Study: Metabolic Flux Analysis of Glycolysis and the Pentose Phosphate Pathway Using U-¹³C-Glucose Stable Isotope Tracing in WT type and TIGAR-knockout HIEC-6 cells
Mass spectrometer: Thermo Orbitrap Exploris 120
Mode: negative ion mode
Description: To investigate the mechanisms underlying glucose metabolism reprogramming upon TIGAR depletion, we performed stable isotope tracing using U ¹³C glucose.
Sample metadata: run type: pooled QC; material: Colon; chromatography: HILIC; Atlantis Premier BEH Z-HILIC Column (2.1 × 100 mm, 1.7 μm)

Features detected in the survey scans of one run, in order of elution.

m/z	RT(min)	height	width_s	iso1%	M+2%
773.5881	0.33	3.4e4	1	56	-
661.4386	0.34	1.5e5	3	-	-
409.3112	0.34	1.3e5	1	-	-
407.2952	0.34	1.3e5	1	-	-
558.2605	0.34	7.7e4	2	-	-
947.5051	0.35	1.6e5	2	-	-
602.1528	0.35	1.4e5	1	-	-
469.2517	0.35	1.2e5	2	-	-
465.3041	0.35	1.0e5	3	-	-
534.2617	0.35	8.8e4	2	-	-
655.4206	0.35	8.8e4	1	-	-
439.2847	0.35	8.3e4	2	-	-
543.2415	0.35	7.0e4	1	-	-
795.5156	0.35	1.7e5	1	-	-
614.1530	0.35	1.4e5	2	-	-
949.5182	0.35	1.3e5	2	-	-
433.2145	0.35	1.3e5	3	-	-
421.2261	0.35	1.2e5	3	-	-
462.2045	0.35	1.1e5	2	-	-
395.2618	0.35	1.1e5	2	-	-
447.0645	0.35	8.7e4	2	-	-
815.4850	0.36	1.4e5	3	-	-
529.1191	0.36	9.2e4	2	-	-
607.1212	0.36	8.9e4	6	-	-
805.5026	0.36	8.5e4	2	-	-
421.2026	0.37	1.6e5	2	-	-
447.2700	0.37	1.6e5	3	-	-
424.1773	0.37	1.3e5	2	-	-
425.1092	0.37	1.1e5	3	-	-
643.4881	0.37	8.9e4	3	-	-
397.2259	0.37	1.7e5	5	-	-
467.3042	0.37	1.2e5	2	-	-
538.4106	0.37	1.2e5	3	-	-
914.5849	0.37	9.0e4	4	-	-
916.6040	0.37	8.8e4	3	-	-
888.5756	0.38	1.5e5	3	-	-
876.6107	0.38	1.5e5	4	67	-
1036.7925	0.38	1.4e5	3	91	-
1010.7781	0.38	1.3e5	3	-	-
874.4897	0.38	1.2e5	5	-	-
